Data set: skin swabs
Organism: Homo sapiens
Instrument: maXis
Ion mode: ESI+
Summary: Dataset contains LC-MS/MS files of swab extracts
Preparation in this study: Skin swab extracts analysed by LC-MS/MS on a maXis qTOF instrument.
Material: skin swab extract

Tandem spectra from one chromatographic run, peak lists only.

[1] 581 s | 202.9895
{"m_z": [117.981,121.070,132.967,156.993,160.951,161.975,178.953,179.984,186.111,188.967,197.999,198.974],
 "I": [335,443,270,680,157,999,535,324,324,302,243,292]}

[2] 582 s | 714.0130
{"m_z": [81.031,99.126,101.099,115.111,117.092,159.142,173.152,174.156,175.134,185.130,197.125,214.158,231.191,231.219,232.194,233.176,243.173,249.209,270.707,289.235,310.238,311.216,348.289,359.255,369.264,371.237,387.278,427.299,429.282,445.313,463.367,487.324,505.340,543.384,549.304,601.420],
 "I": [119,123,185,963,173,109,999,146,177,91,122,186,280,87,124,171,192,105,109,135,97,133,126,84,107,130,109,87,149,94,111,149,96,192,87,104]}

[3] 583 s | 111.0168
{"m_z": [92.901,100.133,101.010],
 "I": [999,307,867]}

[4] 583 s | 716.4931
{"m_z": [81.031,99.090,101.097,102.100,115.111,117.094,173.154,175.130,185.130,186.137,231.194,233.169,269.721,272.197,289.237,301.221,301.720,331.242,347.281,371.243,387.271,389.247,405.323,427.296,429.283,463.373,487.325,503.369,524.381,545.352,561.402,601.434,619.423,675.458,713.535,714.559],
 "I": [172,128,135,108,759,135,999,209,95,100,382,89,115,94,183,144,97,96,184,250,139,100,106,90,453,143,141,110,158,93,94,143,88,124,108,130]}

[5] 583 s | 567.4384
{"m_z": [115.961,117.962,130.156,174.998,196.860,203.186,262.059,281.286,282.280,283.287,293.862,310.314,313.359,317.060,327.334,342.286,362.146,366.984,381.311,387.951,445.057,478.802,485.332,485.934,486.351,491.166,518.287,519.235,520.896,525.386,525.990,564.639,565.369,565.559,565.612,565.652],
 "I": [168,200,113,248,128,155,103,158,609,158,168,335,123,205,203,215,168,185,130,160,163,175,180,148,160,183,138,115,135,115,133,248,135,999,173,118]}

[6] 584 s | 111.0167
{"m_z": [88.004,92.907,97.952,97.998,109.018,111.021],
 "I": [440,233,471,595,564,999]}

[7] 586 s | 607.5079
{"m_z": [89.058,228.113,265.199,279.273,283.264,307.197,313.295,315.029,324.254,327.251,328.866,339.094,371.359,377.206,392.362,403.121,429.118,455.310,488.971,523.020,524.137,527.089,542.045,542.469,550.630,564.479,565.574,587.037,590.587,600.918,604.258,605.377],
 "I": [973,732,551,500,577,413,422,569,732,612,680,732,629,474,629,474,405,439,422,310,569,396,586,491,543,500,301,319,310,155,250,999]}

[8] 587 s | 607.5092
{"m_z": [135.969,175.127,188.877,189.980,231.888,255.217,259.148,262.042,265.853,269.250,278.956,309.121,313.298,324.273,327.332,342.340,359.971,520.898,534.119,543.841,558.884,560.882,564.081,565.570,569.351,605.386,605.505,605.543],
 "I": [579,999,890,755,596,436,285,462,445,336,344,134,445,604,705,478,738,319,621,470,243,319,378,487,143,596,420,478]}

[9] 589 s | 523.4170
{"m_z": [113.130,141.020,190.906,223.064,230.131,242.959,251.232,252.001,252.283,279.813,280.063,291.048,343.079,356.011,413.177,432.750,439.299,444.329,480.992,485.356,516.341,519.267,521.328],
 "I": [762,979,475,445,188,851,653,485,633,821,821,514,653,999,593,277,376,524,485,722,495,514,435]}

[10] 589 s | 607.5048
{"m_z": [90.976,135.969,205.049,220.992,251.188,254.284,296.295,309.202,310.319,316.798,321.998,322.154,322.283,341.261,344.817,368.874,374.784,447.913,463.067,476.703,496.127,521.895,562.951,564.973,565.918,566.557,572.089,598.437,604.413,604.511,605.118,605.449],
 "I": [845,327,817,454,454,472,300,490,418,418,627,318,200,645,391,391,999,427,745,545,182,481,109,372,245,209,191,327,536,609,436,336]}

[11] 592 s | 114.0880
{"m_z": [113.235,114.029,114.093,114.116],
 "I": [44,105,999,133]}

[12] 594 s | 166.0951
{"m_z": [80.944,107.057,107.970,120.079,124.088,126.064,138.981,148.108],
 "I": [422,446,543,830,999,325,315,126]}

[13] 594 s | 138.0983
{"m_z": [80.947,95.057,110.061,121.039],
 "I": [679,183,343,999]}

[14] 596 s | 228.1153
{"m_z": [90.975,124.082,145.955,153.134,156.978,158.963,163.963,173.976,182.905,186.980,190.010,199.995,211.044,211.119],
 "I": [209,181,157,235,222,999,240,243,227,186,170,168,93,132]}

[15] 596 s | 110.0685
{"m_z": [80.939,88.008,110.071],
 "I": [54,98,999]}

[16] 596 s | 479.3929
{"m_z": [182.894,200.865,214.090,216.921,218.917,226.976,238.014,246.997,265.147,286.881,297.852,298.364,339.144,342.868,342.890,354.899,408.847,410.869,420.846,436.324,477.210,477.329],
 "I": [289,397,348,999,412,436,353,269,118,348,264,250,289,289,441,211,406,397,348,108,323,142]}

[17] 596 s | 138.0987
{"m_z": [137.073,137.112,138.049,138.100],
 "I": [45,248,72,999]}

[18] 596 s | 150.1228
{"m_z": [80.946,92.050,95.060,96.065,110.060,111.054,120.055,125.971,133.085,134.074,135.993],
 "I": [530,734,741,726,689,500,719,393,999,749,197]}

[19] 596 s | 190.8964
{"m_z": [94.069,116.105,132.078,133.066,162.109,172.974,173.088,190.897],
 "I": [650,821,302,519,999,271,658,132]}

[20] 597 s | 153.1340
{"m_z": [95.059,96.048,109.076,135.091,135.925],
 "I": [999,925,542,728,813]}

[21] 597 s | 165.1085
{"m_z": [106.065,107.061,117.976,123.161,124.088,125.080,125.983,135.975,145.959,147.093,148.084,156.974,165.112],
 "I": [82,182,100,26,72,90,114,67,45,75,95,69,999]}

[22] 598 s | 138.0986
{"m_z": [81.937,96.939,97.956,99.947,99.965,114.952,116.897,116.971,119.010,119.956,121.044,125.935,126.968,138.101],
 "I": [166,177,131,191,166,203,110,530,195,102,208,154,203,999]}

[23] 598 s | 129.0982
{"m_z": [84.044,100.958,104.954,109.009,114.956,116.973,117.979,118.966,119.975,120.962,129.102],
 "I": [77,127,118,214,195,127,453,999,277,100,559]}

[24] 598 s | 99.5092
{"m_z": [76.930,78.999,79.995,83.997,87.003,88.004,89.004,91.009,92.945,93.001,97.009,98.000],
 "I": [63,161,77,90,267,819,224,158,82,88,999,207]}

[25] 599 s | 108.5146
{"m_z": [77.001,86.025,87.005,89.009,91.077,92.052,95.009,97.951,98.013,99.960],
 "I": [211,209,999,214,44,125,180,130,460,125]}

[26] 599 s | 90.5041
{"m_z": [77.999,78.999,79.016,79.962,83.996,87.004,88.004,88.024,88.097,89.001],
 "I": [201,398,100,33,218,999,895,117,91,311]}

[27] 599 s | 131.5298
{"m_z": [89.967,90.902,90.927,100.016,108.883,110.010,111.021,112.014,113.962,114.970,116.967,117.961,118.903,120.966,121.968,122.961,126.966],
 "I": [83,231,132,103,35,97,999,133,230,85,119,131,46,180,146,135,363]}

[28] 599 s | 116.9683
{"m_z": [74.934,74.945,76.931,83.940,85.939,95.948,109.932,116.972],
 "I": [281,346,679,125,346,333,247,999]}

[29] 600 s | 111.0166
{"m_z": [77.999,79.001,79.995,82.994,87.004,88.005,89.007,90.007,91.009,96.008,97.009,98.006,99.013,99.946,100.013,102.024,109.015,111.019],
 "I": [321,88,103,115,868,244,85,395,150,210,59,231,996,91,339,51,107,999]}

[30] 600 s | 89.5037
{"m_z": [77.998,78.997,82.997,83.996,87.004],
 "I": [247,34,237,30,999]}

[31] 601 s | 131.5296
{"m_z": [90.902,90.927,98.959,98.994,100.012,101.016,102.022,103.952,108.916,108.961,110.018,111.022,112.020,113.964,116.974,119.013,121.966,124.967],
 "I": [510,281,211,296,169,121,60,223,257,248,438,782,398,999,257,338,245,332]}
